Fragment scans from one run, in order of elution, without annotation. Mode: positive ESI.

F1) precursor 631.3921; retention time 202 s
628.3795 100;
628.8847 96;
622.3484 94;
133.0858 68;
619.8687 66;
620.3682 64;
622.8472 56;
620.8655 49;
629.3867 45;
623.3516 44;
437.2399 36;
525.2912 29;
287.1544 28;
629.8852 27;
243.1250 27;
177.1089 25;
349.1876 22;
331.1719 18

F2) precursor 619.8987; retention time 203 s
611.8632 100;
133.0866 81;
287.1469 74;
525.2909 74;
611.3591 74;
618.3772 61;
155.0671 60;
481.2691 60;
618.3047 60;
616.8326 56;
482.2635 53;
556.1832 53;
437.2441 51;
618.3347 51;
223.1618 49;
117.0536 47;
617.9003 47;
91.0582 46

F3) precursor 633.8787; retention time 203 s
630.8579 100;
631.3630 95;
631.8616 48;
622.3501 34;
632.3555 27;
133.0861 22;
622.8505 22;
630.3312 21;
623.8569 16;
305.1584 14;
261.1276 11;
438.2385 11;
177.1123 11;
349.1743 11;
623.3574 11;
589.3342 10;
111.0442 10;
335.1885 10

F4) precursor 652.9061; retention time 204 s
650.8994 100;
644.3562 84;
650.3975 79;
651.3947 69;
641.8821 67;
133.0869 49;
177.1144 43;
261.1305 43;
393.2162 41;
642.8860 36;
642.3830 35;
349.1849 34;
337.1061 32;
644.8611 29;
217.1065 26;
137.0571 23;
437.2349 23;
243.1221 20

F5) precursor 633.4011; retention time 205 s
631.3669 100;
133.0871 99;
630.8522 88;
630.3243 66;
119.0474 63;
631.8734 63;
629.9000 59;
630.9483 57;
283.1765 49;
375.2042 49;
371.2223 46;
611.8582 46;
155.0671 44;
365.1371 44;
624.8455 44;
631.3061 44;
335.1832 43;
569.3050 43

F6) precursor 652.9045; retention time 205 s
650.8976 100;
650.3974 91;
651.3939 51;
641.8781 33;
644.3582 33;
133.0855 29;
644.8640 27;
645.3616 25;
642.8816 23;
437.2383 22;
177.1114 22;
337.1028 21;
642.3812 20;
481.2557 17;
331.1712 15;
305.1516 14;
492.2745 13;
261.1334 12

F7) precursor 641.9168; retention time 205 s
634.3673 100;
283.0815 98;
377.1927 98;
349.1810 90;
526.3016 90;
393.2065 88;
633.8723 85;
639.2719 78;
597.9323 76;
596.0718 73;
633.3765 71;
261.1357 66;
286.0261 66;
638.9693 63;
314.1108 61;
339.0518 61;
639.0996 61;
99.0412 56

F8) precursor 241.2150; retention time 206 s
223.1346 100;
123.1164 90;
163.0742 69;
221.1132 66;
149.1336 64;
207.1396 64;
183.1499 62;
239.2336 62;
201.1092 60;
239.1232 60;
137.0943 59;
218.0935 57;
187.1173 53;
214.1071 50;
105.0337 43;
121.0646 41;
140.1090 41;
209.1111 41

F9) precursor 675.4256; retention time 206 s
672.4097 100;
672.9095 46;
666.3784 43;
151.0366 37;
664.4005 35;
673.4135 35;
673.9078 32;
666.8715 31;
663.8994 28;
133.0853 26;
481.2629 24;
177.1099 23;
393.2078 17;
633.3626 14;
95.0490 14;
155.0659 14;
341.1637 13;
635.3228 13

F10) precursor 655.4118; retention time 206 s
652.8751 100;
653.3708 89;
133.0865 83;
177.1104 66;
644.3676 44;
653.8776 43;
223.1550 37;
525.2881 32;
644.8563 28;
239.1476 27;
365.1391 27;
652.3389 26;
633.8706 25;
648.5026 24;
113.0615 23;
365.1847 23;
481.2705 23;
193.0874 21

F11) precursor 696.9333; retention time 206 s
694.9242 100;
694.4205 89;
695.4239 68;
688.3919 47;
133.0860 39;
349.1835 27;
685.9042 27;
693.4082 25;
547.2516 24;
677.3892 23;
177.1080 21;
459.2623 21;
431.2363 20;
694.3533 20;
637.3383 20;
657.3546 20;
482.2648 19;
283.1502 18

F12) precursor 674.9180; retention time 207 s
672.4099 100;
672.9092 73;
673.4131 45;
133.0862 37;
663.8965 33;
664.3973 29;
666.3729 25;
666.8713 23;
305.1543 19;
393.2053 19;
113.0598 17;
151.0394 16;
365.1420 15;
137.0634 14;
437.2373 14;
177.1100 13;
655.3697 13;
665.4037 12

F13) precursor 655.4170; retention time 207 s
652.8738 100;
653.3737 84;
133.0866 78;
177.1121 67;
644.3594 63;
653.8758 63;
514.7984 49;
305.1571 48;
599.2408 45;
646.3851 44;
124.0779 42;
104.0648 40;
287.1482 40;
375.2068 38;
558.8308 37;
113.0625 36;
638.6022 36;
653.2181 34

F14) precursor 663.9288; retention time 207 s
655.3802 100;
656.3859 77;
655.8874 73;
375.2057 62;
133.0880 61;
481.2587 56;
660.4508 56;
323.1482 55;
662.3417 55;
108.0965 48;
139.0740 48;
177.1112 48;
661.4624 45;
467.2199 44;
546.8034 44;
301.1742 41;
350.1865 41;
653.3278 39

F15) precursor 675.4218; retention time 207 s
672.4083 100;
672.9116 98;
666.3687 62;
663.8965 56;
673.9039 50;
673.4127 41;
313.0922 35;
664.8941 27;
437.2342 26;
666.8741 26;
393.2080 25;
181.0475 24;
365.1367 22;
133.0833 21;
151.0371 20;
394.2130 20;
525.2921 20;
177.1138 20

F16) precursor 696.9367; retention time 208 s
694.4199 100;
133.0850 43;
694.9263 39;
688.3825 33;
695.4274 32;
393.2106 19;
686.4139 17;
685.9099 15;
687.4305 15;
155.0696 15;
689.4033 13;
243.1213 12;
525.2862 11;
178.1191 10;
677.9022 10;
305.1565 10;
481.2611 10;
695.2871 10

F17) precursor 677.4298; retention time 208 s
674.8881 100;
675.3865 97;
675.8813 67;
133.0844 60;
313.0937 52;
666.3755 44;
365.1357 43;
151.0377 43;
481.2637 31;
337.1025 30;
675.3294 26;
314.0967 23;
371.2315 23;
177.1092 21;
201.1078 19;
361.1686 19;
433.1335 18;
525.2872 18

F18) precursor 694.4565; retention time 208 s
685.9168 100;
133.0838 55;
686.4123 53;
688.3730 50;
349.1819 39;
437.2393 39;
689.3857 39;
217.1010 32;
691.2269 31;
305.1517 30;
195.1206 29;
391.1938 29;
393.2102 29;
481.2659 29;
692.3921 27;
177.1118 26;
383.2073 26;
688.8844 26

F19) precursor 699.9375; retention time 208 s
697.3995 100;
696.8980 56;
697.9000 34;
698.4048 15;
349.1884 12;
697.2490 10;
696.3730 10;
689.3839 10;
688.3843 7;
697.4908 7;
393.2202 7;
283.1719 7;
437.2309 7;
133.0863 6;
351.2179 6;
459.2311 6;
475.9758 6;
604.8264 5

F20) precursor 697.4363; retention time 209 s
694.4199 100;
685.9066 73;
694.9204 48;
133.0856 48;
695.9230 34;
695.4259 34;
688.8818 30;
437.2340 29;
688.3792 25;
331.1811 24;
525.2866 22;
689.8973 21;
695.3676 21;
349.1820 19;
686.9183 18;
481.2650 17;
569.3068 16;
686.4094 16

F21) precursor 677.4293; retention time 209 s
313.0933 100;
151.0394 99;
674.8855 35;
133.0842 35;
365.1346 34;
314.1003 32;
331.1059 29;
675.3822 25;
327.1593 24;
327.2015 22;
674.3581 21;
675.8834 19;
169.0473 18;
338.1116 18;
153.0559 16;
363.1838 15;
366.1385 14;
435.1758 14

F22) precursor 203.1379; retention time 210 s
139.1111 100;
185.1176 51;
121.1006 42;
201.1111 27;
97.0658 24;
140.1149 19;
111.0439 12;
167.1071 12;
111.1167 12;
179.9557 9;
149.0947 8;
98.9751 8;
102.0626 8;
112.1165 8;
115.9784 8;
129.0554 8;
131.0786 8;
157.1188 8

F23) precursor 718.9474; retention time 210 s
716.4376 100;
716.9384 83;
717.4405 38;
133.0871 35;
710.8983 27;
707.9144 23;
349.1880 23;
437.2416 18;
569.3141 14;
708.4265 13;
111.0475 13;
708.9321 13;
239.1487 12;
711.4068 11;
481.2529 11;
699.3527 11;
710.4014 10;
715.9062 10

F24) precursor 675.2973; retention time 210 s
151.0395 100;
313.0896 63;
152.0435 36;
169.0476 29;
314.0926 19;
295.0831 18;
181.0515 16;
327.1620 16;
365.1339 14;
503.3004 14;
114.0921 14;
137.0569 14;
463.2576 13;
125.0578 12;
163.0755 12;
138.0614 11;
133.0875 11;
223.1224 10

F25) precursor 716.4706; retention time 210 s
714.4982 100;
133.0863 98;
708.4214 85;
177.1071 72;
481.2635 67;
707.9249 62;
305.1563 49;
113.0552 47;
710.3962 46;
481.3259 39;
527.2991 39;
327.1958 37;
415.2567 36;
525.2800 33;
199.0968 32;
371.2240 32;
482.2753 31;
265.1316 30

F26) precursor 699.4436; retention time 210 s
697.2454 100;
696.8998 85;
133.0881 55;
697.4001 53;
697.9106 43;
134.0917 24;
688.3895 24;
331.0820 24;
126.0924 23;
411.1950 23;
596.2272 23;
239.1529 22;
253.1940 21;
337.1107 20;
351.1881 20;
375.1713 20;
413.2092 20;
489.1345 20

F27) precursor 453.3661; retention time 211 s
451.2603 100;
451.2341 95;
209.1661 83;
100.1126 82;
343.3083 67;
182.1519 59;
213.1758 54;
210.1454 50;
227.1735 46;
209.0809 45;
338.2067 45;
327.2800 43;
433.2555 39;
450.2907 38;
187.1064 37;
166.1517 33;
384.1711 33;
394.2591 33

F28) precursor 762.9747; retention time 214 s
760.9588 100;
760.4587 96;
761.4616 54;
133.0867 37;
754.4277 23;
759.5284 19;
343.1070 18;
752.4445 18;
177.1120 17;
306.1563 15;
401.1639 15;
508.6102 13;
166.0892 13;
383.1491 13;
159.1013 12;
231.1282 12;
347.7391 12;
547.2919 12

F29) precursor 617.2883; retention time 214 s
607.9010 100;
615.2405 92;
163.0597 70;
254.1476 57;
210.1114 55;
614.9481 55;
556.9854 53;
140.9977 51;
155.0993 51;
429.2405 51;
515.2587 51;
148.0624 49;
559.3120 49;
110.0629 47;
133.0886 47;
236.1484 47;
285.1556 47;
395.2388 47

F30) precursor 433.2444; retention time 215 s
307.1692 100;
361.1786 42;
308.1737 36;
349.1803 27;
431.2199 27;
107.0490 27;
131.0490 17;
333.1799 16;
283.1686 14;
213.1264 13;
189.1257 13;
350.1946 12;
147.0736 11;
197.0993 11;
248.1921 11;
362.1880 11;
380.1951 11;
175.1134 10

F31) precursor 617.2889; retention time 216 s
221.1359 100;
133.0903 96;
572.3250 96;
613.3987 96;
562.5312 93;
614.3099 93;
182.1521 89;
265.3000 89;
271.1773 89;
453.2774 89;
523.9919 89;
177.1045 85;
209.1413 85;
243.1539 85;
266.8502 85;
283.1787 85;
368.1848 85;
615.0798 85

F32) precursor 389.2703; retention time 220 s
227.1315 100;
373.1864 98;
149.0217 91;
245.1391 89;
215.0681 80;
352.1248 80;
369.1301 80;
203.0921 73;
222.0675 71;
337.1121 64;
182.1584 62;
226.1408 62;
327.1900 62;
338.1100 62;
369.2453 62;
121.1061 60;
348.9189 60;
351.2178 60

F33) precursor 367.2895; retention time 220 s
365.1360 100;
365.1964 13;
338.0823 10;
199.0980 9;
165.0951 9;
202.1171 9;
195.0900 8;
251.0914 8;
257.1000 8;
303.1648 8;
336.1512 8;
340.2242 8;
147.0794 8;
103.0754 8;
213.1191 8;
235.0588 8;
251.1260 8;
107.0943 7

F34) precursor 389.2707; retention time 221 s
227.1264 100;
373.1826 42;
245.1334 26;
95.0509 26;
149.0255 25;
203.0901 24;
369.2374 22;
195.1122 19;
259.0898 17;
331.2554 17;
330.1418 17;
207.0475 16;
279.1629 16;
291.2106 16;
322.1281 16;
351.2474 16;
125.0897 15;
167.0356 15

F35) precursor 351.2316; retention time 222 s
349.1955 100;
349.1669 28;
151.1000 21;
228.1634 19;
109.1013 19;
273.1056 19;
275.0541 18;
329.9902 18;
179.1059 17;
219.1458 17;
288.0605 17;
213.1161 16;
231.1854 16;
169.0630 15;
180.1090 15;
308.0584 15;
340.7120 15;
147.1131 15

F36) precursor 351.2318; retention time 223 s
349.1985 100;
349.1617 88;
191.1447 55;
223.1283 55;
146.1093 52;
197.1168 52;
206.1075 52;
315.1865 52;
141.1156 50;
173.1326 50;
205.0983 50;
313.2130 50;
117.0674 48;
144.1215 48;
189.0914 48;
196.9717 48;
231.1009 48;
285.1425 48

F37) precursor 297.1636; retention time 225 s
257.2484 100;
279.1365 56;
239.2353 43;
275.2593 37;
223.0758 24;
237.0914 19;
145.1017 19;
280.1432 16;
199.0714 15;
200.0848 15;
119.0886 15;
245.1545 15;
181.0642 13;
225.0896 13;
237.2219 12;
210.1186 12;
261.1264 12;
238.0882 12

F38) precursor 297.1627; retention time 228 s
257.2473 100;
279.1371 86;
237.0917 80;
275.2593 57;
209.1182 33;
258.2489 26;
280.1428 25;
239.2364 22;
295.1949 21;
194.0711 20;
223.0755 20;
211.0747 19;
207.0777 18;
197.0610 17;
199.0776 16;
123.1177 15;
165.0710 15;
189.0674 15

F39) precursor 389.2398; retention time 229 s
195.1148 100;
387.2019 35;
213.1144 24;
196.1170 14;
123.0193 12;
125.0386 11;
335.2204 10;
373.1981 10;
121.0399 10;
354.2633 9;
167.0328 9;
389.2379 8;
369.1886 7;
289.0197 7;
353.7336 7;
190.1153 7;
215.1177 7;
253.1180 7

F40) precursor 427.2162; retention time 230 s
377.2351 100;
425.2172 91;
301.1707 79;
137.0966 74;
389.2065 70;
236.0139 65;
340.2498 60;
233.1224 58;
257.2658 58;
291.2106 58;
96.0557 56;
245.1517 56;
287.0828 56;
151.0358 53;
159.0335 53;
309.2145 53;
320.1971 53;
404.9137 53

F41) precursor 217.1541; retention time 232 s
153.1266 100;
135.1162 76;
199.1338 40;
163.1105 23;
181.1232 20;
97.0662 16;
154.1308 15;
109.1001 14;
95.0858 14;
139.1176 12;
121.1018 11;
201.1089 10;
171.1357 10;
107.0859 10;
165.9186 9;
115.0766 9;
127.1147 9;
129.1288 9

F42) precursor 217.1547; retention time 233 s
153.1266 100;
135.1161 64;
199.1317 46;
101.0608 24;
181.1260 21;
154.1310 19;
163.1149 15;
107.0848 14;
171.1360 14;
97.0639 14;
98.0673 11;
103.0774 10;
115.0745 9;
136.1199 9;
201.0867 9;
112.1228 8;
138.0527 8;
183.0935 8

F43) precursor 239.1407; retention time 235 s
163.0752 100;
105.0322 70;
164.0786 24;
106.0359 15;
133.1036 6;
232.1024 6;
124.1222 5;
137.1339 5;
109.0640 5;
197.0136 5;
207.1429 5;
97.1030 4;
109.1002 3

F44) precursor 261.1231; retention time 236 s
143.9974 100;
207.1391 88;
259.1552 82;
239.0873 75;
183.0735 65;
208.8049 65;
259.0908 65;
242.2085 62;
251.0504 62;
121.0339 57;
209.1483 55;
217.1989 55;
243.1748 55;
223.0837 53;
103.0834 50;
185.1318 50;
197.1615 50;
208.1389 50

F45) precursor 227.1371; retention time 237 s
114.9721 100;
109.1055 88;
149.0605 86;
209.1514 74;
225.1134 60;
186.9571 55;
181.9520 50;
111.0747 43;
121.0317 41;
225.0760 41;
113.9638 40;
151.0455 40;
169.1221 40;
117.0922 38;
143.9615 38;
186.0743 38;
193.1232 38;
225.1462 38

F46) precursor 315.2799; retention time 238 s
212.2006 100;
149.0598 21;
213.2076 11;
270.2153 4;
105.0337 3;
272.2159 3;
299.1968 3;
150.0272 3;
150.0674 3;
233.1501 3;
121.0668 3;
281.1879 3;
297.1690 3;
141.0683 3;
149.0205 3;
155.1041 3;
138.0993 3;
296.1302 3

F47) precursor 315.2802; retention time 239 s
212.2017 100;
213.2061 42;
149.0597 22;
195.1121 9;
151.1140 6;
148.0381 6;
159.0786 6;
257.0935 5;
105.0339 5;
150.0235 5;
161.0607 5;
257.2466 5;
98.9948 5;
115.0552 5;
165.1639 5;
189.0831 5;
209.1267 5;
300.1674 5

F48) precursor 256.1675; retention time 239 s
163.0752 100;
164.0779 16;
105.0334 13;
239.1270 6;
103.0745 5;
187.0111 4;
192.0858 4;
115.0547 3;
123.0479 3;
149.0583 3;
177.1687 3;
106.0387 3;
149.1141 3;
194.0361 3;
219.0340 3;
117.0901 3;
181.0186 3;
189.1132 3

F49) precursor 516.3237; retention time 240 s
462.2657 100;
463.2706 39;
480.2773 33;
337.2548 26;
209.1376 24;
261.1116 21;
133.0867 16;
499.2845 16;
185.1317 13;
227.1794 13;
354.1785 11;
458.3237 11;
481.2810 10;
513.2013 10;
338.2549 10;
482.2751 10;
513.2371 10;
217.1549 9

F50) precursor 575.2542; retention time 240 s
337.1028 100;
261.1103 57;
338.1062 21;
199.1204 17;
262.1153 12;
178.9941 10;
201.0496 10;
335.0148 10;
573.3475 10;
263.1269 9;
322.1816 9;
201.0722 9;
210.0276 9;
232.9663 9;
398.9865 9;
502.3162 9;
398.2521 8;
463.2744 8

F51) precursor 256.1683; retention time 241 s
163.0758 100;
105.0333 23;
164.0789 15;
103.0713 6;
106.0356 5;
117.0927 3;
165.0764 3;
239.1342 3;
195.1177 2

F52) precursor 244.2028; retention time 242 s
226.1807 100;
227.1841 30;
208.1689 26;
198.1846 16;
124.1095 10;
227.1636 10;
147.1170 9;
163.1488 9;
228.1887 9;
180.1749 9;
165.1265 9;
181.1557 8;
199.1843 8;
153.0952 7;
210.1631 6;
107.0827 6;
135.0834 6;
137.1338 6

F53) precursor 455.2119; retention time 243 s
453.2120 100;
374.1445 25;
350.2125 25;
450.9436 25;
217.0407 24;
261.1017 24;
285.2734 24;
294.1869 23;
144.0690 22;
157.0316 22;
447.3285 22;
116.9676 21;
177.0524 21;
188.1358 21;
310.0507 21;
439.2789 21;
448.8225 21;
112.0533 20

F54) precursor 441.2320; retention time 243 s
175.1307 100;
425.3116 89;
407.2455 61;
233.1777 54;
117.0911 43;
133.0875 43;
155.1067 41;
209.1211 39;
411.2312 39;
147.0465 38;
151.0847 38;
242.1373 38;
308.1470 38;
387.1657 38;
439.2106 38;
439.2846 38;
173.1117 34;
199.1065 34

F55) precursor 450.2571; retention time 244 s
433.2034 100;
447.2924 35;
434.2106 23;
448.2931 17;
155.0693 15;
414.2137 13;
227.1266 11;
413.2206 10;
315.1546 9;
427.2819 9;
410.9893 8;
111.0467 8;
128.0601 8;
164.0849 8;
217.1147 8;
256.1891 8;
346.1724 7;
415.2151 7

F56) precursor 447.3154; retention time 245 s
433.2085 100;
413.2150 35;
215.1299 29;
393.2628 25;
227.1248 20;
155.0757 19;
261.1119 18;
361.2024 18;
431.1973 17;
201.0609 16;
434.9890 16;
409.2419 16;
411.2858 16;
391.0587 15;
107.0860 14;
133.0918 14;
306.1248 14;
356.9566 14

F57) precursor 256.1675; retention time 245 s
163.0756 100;
105.0332 19;
164.0791 13;
117.0903 11;
239.1264 6

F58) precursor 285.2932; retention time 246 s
103.0737 100;
145.1199 93;
117.0912 83;
187.1700 76;
229.2150 73;
109.0997 64;
115.0723 63;
177.1641 59;
191.1798 56;
135.1158 53;
153.1246 51;
243.2327 49;
247.2404 49;
125.0988 44;
155.1067 44;
163.1516 44;
269.1812 44;
245.0946 42

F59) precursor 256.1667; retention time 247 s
163.0748 100;
105.0343 30;
164.0782 11;
117.0900 10;
106.0386 8;
239.1281 5;
103.0760 5;
219.1665 3;
224.0141 3;
107.0860 3;
111.0810 3;
187.1648 3;
128.0624 3;
109.1013 3;
117.1482 3;
173.1326 3;
254.1946 3;
139.1153 2

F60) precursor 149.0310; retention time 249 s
121.0290 100;
105.0325 34;
122.0322 21;
123.0369 21;
105.9533 20;
130.0068 19

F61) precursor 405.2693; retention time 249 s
387.2366 100;
217.1428 30;
245.1410 27;
388.2403 24;
369.2265 21;
227.1275 18;
171.0998 15;
389.2449 15;
370.2275 8;
125.0941 7;
172.1006 7;
217.0973 7;
143.1040 6;
199.1316 5;
329.2501 5;
121.0370 5;
139.0495 5;
275.1596 5

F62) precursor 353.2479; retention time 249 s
351.2164 100;
223.1370 72;
105.0697 59;
177.1132 57;
175.1474 54;
153.0902 52;
263.2377 52;
232.0961 50;
261.0488 50;
296.2158 50;
299.9469 50;
182.1573 48;
210.1486 48;
234.1147 48;
332.7406 48;
333.1619 48;
159.0735 46;
162.0740 46

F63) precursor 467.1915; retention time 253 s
245.0783 100;
246.0808 11;
465.2172 4;
121.0383 3;
109.0599 3;
171.0098 3;
465.2595 3;
267.0515 3;
335.1787 3

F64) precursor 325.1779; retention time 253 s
285.2784 100;
286.2793 58;
323.1560 37;
267.2662 34;
109.1006 32;
308.2209 26;
191.1474 23;
127.9927 23;
268.2725 21;
127.1506 20;
153.1642 20;
284.0759 20;
304.1870 20;
191.1035 19;
280.0790 19;
157.1238 19;
205.1837 19;
165.0669 18

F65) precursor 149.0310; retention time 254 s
121.0294 100;
130.9653 8;
114.9722 8;
122.0299 7;
93.0285 6;
105.0308 6

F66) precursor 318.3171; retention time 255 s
263.1650 100;
245.1070 80;
167.1022 74;
193.0818 74;
141.1156 71;
211.0691 71;
213.1829 71;
250.1157 71;
143.1088 69;
173.1369 69;
175.0896 66;
239.1395 66;
105.0389 63;
179.1059 63;
251.0252 63;
141.0471 60;
246.1540 60;
259.0547 60

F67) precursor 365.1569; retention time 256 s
183.1381 100;
363.2130 92;
363.1812 76;
363.3244 68;
349.1714 66;
121.0295 63;
197.0079 63;
174.1045 61;
341.0925 61;
329.2538 58;
103.0531 55;
171.0305 55;
207.1448 55;
317.1413 55;
355.2233 55;
229.1495 53;
304.2007 53;
320.2042 53

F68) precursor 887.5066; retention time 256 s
455.2245 100;
456.2273 39;
245.1385 13;
211.0965 9;
267.1197 8;
457.2253 7;
246.1371 4;
450.2709 4;
433.2457 4;
125.1034 3;
336.1475 3;
117.0708 3;
173.1006 3;
237.1116 3;
554.3278 3;
785.2866 3;
207.0590 3;
228.1303 3

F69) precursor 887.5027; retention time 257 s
455.2242 100;
456.2268 25;
263.0713 11;
363.2115 9;
282.0988 9;
194.1081 8;
394.2352 8;
158.0496 8;
670.3785 8;
765.5115 8;
95.0451 7;
131.0881 7;
260.0315 7;
291.1529 7;
357.1781 7;
365.1579 7;
452.2785 7;
209.1440 7

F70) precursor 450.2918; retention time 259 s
415.2315 100;
227.1278 70;
245.1391 39;
416.2364 32;
397.2220 28;
228.1292 12;
398.2235 10;
246.1400 10;
125.0956 9;
417.2461 6;
324.1797 4;
415.9537 4;
279.0692 4;
433.2533 4;
169.1248 4;
333.2043 4;
240.0320 4;
261.1838 4

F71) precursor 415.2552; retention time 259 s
227.1287 100;
397.2245 57;
171.1001 43;
125.0948 41;
189.1129 27;
209.1182 25;
381.2230 25;
228.1367 22;
147.0432 21;
340.1912 18;
398.2211 17;
125.0564 15;
286.2010 15;
117.0698 14;
147.1228 14;
239.1304 14;
239.1550 14;
230.1146 14

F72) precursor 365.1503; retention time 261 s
363.3264 100;
363.2130 60;
120.0816 58;
304.1419 48;
362.3300 48;
287.1200 45;
287.1571 43;
307.2077 43;
189.1243 40;
346.1983 38;
193.1207 37;
224.1422 37;
328.2411 37;
250.1347 35;
269.2099 35;
119.0886 33;
124.0469 33;
209.1097 33

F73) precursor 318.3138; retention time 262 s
263.1998 100;
316.2827 78;
201.1033 54;
143.1065 50;
147.1180 50;
116.0615 48;
150.0601 44;
287.1503 44;
232.1024 42;
279.0551 42;
283.1886 42;
302.2448 42;
102.0927 40;
152.1129 40;
162.1116 40;
168.0587 40;
258.0957 40;
291.1599 40

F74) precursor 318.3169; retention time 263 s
263.2019 100;
272.2523 100;
301.1789 95;
274.2822 88;
316.2864 81;
177.1002 71;
200.1094 63;
155.0969 61;
232.1158 61;
199.2048 59;
116.1070 56;
179.0076 56;
241.1424 56;
246.1885 56;
265.1414 56;
302.2829 56;
133.0990 54;
143.0876 54

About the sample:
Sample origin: Homo sapiens
Acquired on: maXis
Preparation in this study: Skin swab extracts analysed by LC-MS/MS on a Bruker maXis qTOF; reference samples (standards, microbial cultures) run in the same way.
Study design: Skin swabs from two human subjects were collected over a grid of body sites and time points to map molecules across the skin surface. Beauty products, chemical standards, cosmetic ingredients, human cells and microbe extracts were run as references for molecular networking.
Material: skin swab
Dataset: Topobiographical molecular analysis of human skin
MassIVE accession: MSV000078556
